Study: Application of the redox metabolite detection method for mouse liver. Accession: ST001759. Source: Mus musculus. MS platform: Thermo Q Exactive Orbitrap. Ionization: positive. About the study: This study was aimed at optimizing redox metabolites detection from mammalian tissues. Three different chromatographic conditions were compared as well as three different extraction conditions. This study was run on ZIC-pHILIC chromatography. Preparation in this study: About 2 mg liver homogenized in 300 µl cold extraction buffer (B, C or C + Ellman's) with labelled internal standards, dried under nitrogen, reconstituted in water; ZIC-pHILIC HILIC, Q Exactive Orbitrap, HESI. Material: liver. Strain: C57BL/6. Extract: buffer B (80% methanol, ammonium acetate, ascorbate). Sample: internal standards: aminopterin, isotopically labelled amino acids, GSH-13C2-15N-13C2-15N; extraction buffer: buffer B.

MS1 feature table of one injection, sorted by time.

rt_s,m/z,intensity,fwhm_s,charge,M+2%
931,512.415,2.2e4,15,-,-
931,157.086,1.9e4,12,-,-
933,409.183,2.2e4,44,-,-
934,280.105,2.0e4,17,-,-
934,238.898,1.9e4,15,-,-
936,708.488,2.5e4,38,-,-
936,182.024,2.2e4,15,-,-
936,183.138,2.0e4,35,-,-
936,118.065,1.9e4,26,-,-
937,139.018,1.6e5,17,-,-
937,115.075,2.1e4,9,-,-
937,614.482,2.0e4,14,-,-
937,157.029,1.9e4,30,-,-
939,125.038,3.1e4,45,-,-
939,350.326,2.7e4,192,-,-
939,304.937,2.4e4,74,-,-
940,215.164,2.0e4,27,-,-
940,335.907,1.7e4,20,-,-
942,358.980,2.5e4,38,-,-
942,464.144,2.2e4,9,-,-
942,200.201,2.1e4,11,-,-
942,277.180,2.0e4,9,-,-
942,251.978,1.9e4,17,-,-
943,202.069,1.5e5,15,-,-
943,204.123,1.4e5,15,-,-
943,162.112,1.4e5,14,-,-
943,364.121,1.3e5,12,-,-
943,208.118,1.2e5,14,-,-
943,132.077,6.2e4,15,-,-
943,137.046,5.4e4,14,-,-
943,266.123,4.2e4,9,-,-
943,348.070,3.5e4,14,-,-
943,254.175,2.4e4,35,-,-
943,317.149,2.3e4,196,-,-
943,167.082,1.8e4,15,-,-
945,201.087,3.2e4,182,-,-
945,468.389,2.7e4,45,-,-
945,408.272,2.4e4,15,-,-
945,759.221,1.9e4,15,-,-
945,336.311,1.7e4,11,-,-
945,162.100,1.7e4,12,-,-
946,465.376,2.7e4,131,-,-
946,186.912,2.1e4,8,-,-
946,208.133,1.9e4,24,-,-
946,247.227,1.7e4,17,-,-
948,203.053,1.4e5,17,-,-
948,104.107,8.9e4,15,-,-
948,258.110,5.7e4,29,-,-
948,190.050,2.9e4,195,-,-
948,194.154,2.4e4,29,-,-
948,499.204,2.4e4,36,-,-
948,87.092,2.2e4,11,-,-
948,180.102,2.1e4,36,-,-
948,460.269,2.1e4,35,-,-
949,139.018,1.3e5,18,-,-
949,173.165,3.3e4,17,-,-
949,220.177,2.6e4,92,-,-
949,374.857,2.4e4,12,-,-
949,127.112,2.3e4,20,-,-
949,234.149,2.2e4,23,-,-
951,452.880,2.9e4,192,-,-
951,127.087,1.9e4,12,-,-
952,173.117,2.8e4,17,-,-
952,166.098,2.4e4,33,-,-
952,418.893,2.3e4,12,-,-
952,294.206,2.0e4,26,-,-
952,157.086,1.9e4,8,-,-
952,285.200,1.8e4,17,-,-
952,200.201,1.8e4,14,-,-
954,380.337,1.9e4,32,-,-
955,156.102,2.2e4,11,-,-
955,196.126,1.9e4,20,-,-
957,98.984,4.0e4,131,-,-
957,758.219,3.0e4,142,-,-
957,178.131,2.9e4,201,-,-
957,685.202,2.1e4,92,-,-
959,152.071,2.0e4,29,-,-
959,251.070,1.8e4,17,-,-
960,140.107,2.3e4,26,-,-
960,124.076,2.2e4,17,-,-
960,334.873,1.8e4,12,-,-
960,126.128,1.7e4,14,-,-
960,156.991,1.7e4,12,-,-
962,232.154,3.5e4,8,-,-
962,124.041,2.7e4,21,-,-
962,348.070,2.6e4,17,-,-
963,181.122,2.7e4,235,-,-
963,346.982,2.4e4,18,-,-
963,210.113,2.3e4,18,-,-
963,115.075,2.2e4,62,-,-
963,157.170,2.1e4,20,-,-
963,221.138,1.7e4,9,-,-
965,250.891,2.2e4,9,-,-
966,125.038,2.5e4,32,-,-
966,124.112,2.0e4,12,-,-
966,472.339,1.7e4,47,-,-
968,173.154,2.7e4,45,-,-
968,572.487,2.1e4,12,-,-
968,163.112,1.9e4,30,-,-
969,394.352,2.7e4,35,-,-
969,180.102,2.5e4,44,-,-
969,171.959,2.5e4,202,-,-
971,220.920,2.8e4,213,-,-
971,200.128,1.8e4,8,-,-
972,139.018,1.5e5,12,-,-
972,188.129,2.3e4,15,-,-
972,280.105,2.2e4,30,-,-
972,278.269,2.2e4,53,-,-
972,230.140,2.2e4,14,-,-
972,186.912,2.1e4,18,-,-
972,254.175,2.1e4,29,-,-
972,412.850,2.0e4,15,-,-
974,179.990,1.8e4,18,-,-
975,112.112,2.7e4,35,-,-
975,332.005,2.6e4,216,-,-
977,84.044,2.5e4,160,-,-
977,166.098,2.1e4,12,-,-
978,117.102,2.7e4,164,-,-
980,123.080,2.3e4,21,-,-
980,136.076,2.2e4,17,-,-
980,112.076,2.2e4,11,-,-
980,570.457,2.1e4,65,-,-
980,212.164,2.1e4,23,-,-
981,215.103,2.7e4,232,-,-
981,334.873,2.3e4,11,-,-
981,415.042,2.1e4,44,-,-
981,153.127,2.1e4,97,-,-
981,195.138,1.9e4,36,-,-
981,153.066,1.8e4,12,-,-
983,79.021,1.8e4,17,-,-
984,305.268,2.6e4,32,-,-
984,362.210,1.9e4,17,-,-
986,125.038,2.3e4,23,-,-
986,157.029,2.2e4,33,-,-
986,300.201,1.9e4,77,-,-
986,112.095,1.8e4,23,-,-
987,180.044,3.0e4,142,-,-
987,465.376,2.0e4,14,-,-
987,121.101,1.9e4,11,-,-
987,166.086,1.8e4,11,-,-
987,164.107,1.8e4,20,-,-
987,137.046,1.7e4,15,-,-
990,127.087,2.3e4,26,-,-
990,185.154,2.0e4,39,-,-
990,182.024,2.0e4,33,-,-
992,280.105,2.3e4,24,-,-
992,251.047,2.2e4,77,-,-
992,218.984,2.1e4,21,-,-
993,156.102,2.6e4,83,-,-
993,327.078,2.4e4,110,-,-
993,375.925,2.1e4,54,-,-
993,177.112,2.1e4,45,-,-
993,184.133,1.9e4,24,-,-
993,90.055,1.8e4,47,-,-
993,266.914,1.8e4,21,-,-
995,139.018,1.6e5,18,-,-
995,294.206,2.5e4,14,-,-
995,187.133,2.3e4,101,-,-
995,499.205,2.2e4,45,-,-
995,137.096,2.0e4,68,-,-
996,304.937,2.4e4,21,-,-
996,234.149,2.3e4,57,-,-
996,375.902,2.1e4,20,-,-
998,280.162,2.5e4,56,-,-
998,189.148,2.1e4,15,-,-
998,98.096,2.0e4,27,-,-
999,445.120,2.6e4,154,-,-
999,154.123,2.5e4,62,-,-
999,223.096,2.2e4,57,-,-
999,340.915,2.1e4,27,-,-
999,254.175,1.9e4,12,-,-
999,151.075,1.7e4,11,-,-
1001,612.181,2.6e4,50,-,-
1001,157.170,2.2e4,12,-,-
1001,87.092,2.1e4,32,-,-
1001,183.138,2.0e4,50,-,-
1001,400.856,2.0e4,47,-,-
1001,126.128,1.7e4,11,-,-
1001,312.228,1.7e4,20,-,-
1002,139.050,7.6e4,60,-,-
1002,118.069,3.1e4,155,-,-
1002,230.140,2.4e4,101,-,-
1002,87.044,1.9e4,50,-,-
1002,512.415,1.8e4,14,-,-
1004,460.269,2.2e4,23,-,-
1004,480.234,1.9e4,9,-,-
1004,152.107,1.7e4,29,-,-
1005,124.112,1.8e4,20,-,-
1007,139.018,1.3e5,11,-,-
1007,126.055,9.2e4,12,-,-
1007,124.041,2.4e4,50,-,-
1007,247.226,2.2e4,20,-,-
1007,309.227,2.1e4,24,-,-
1007,418.893,2.1e4,47,-,-
1008,550.217,2.2e4,24,-,-
1010,125.038,1.9e4,11,-,-
1010,210.113,1.9e4,20,-,-
1010,111.117,1.7e4,20,-,-
1011,159.065,2.3e4,9,-,-
1013,157.086,2.2e4,88,-,-
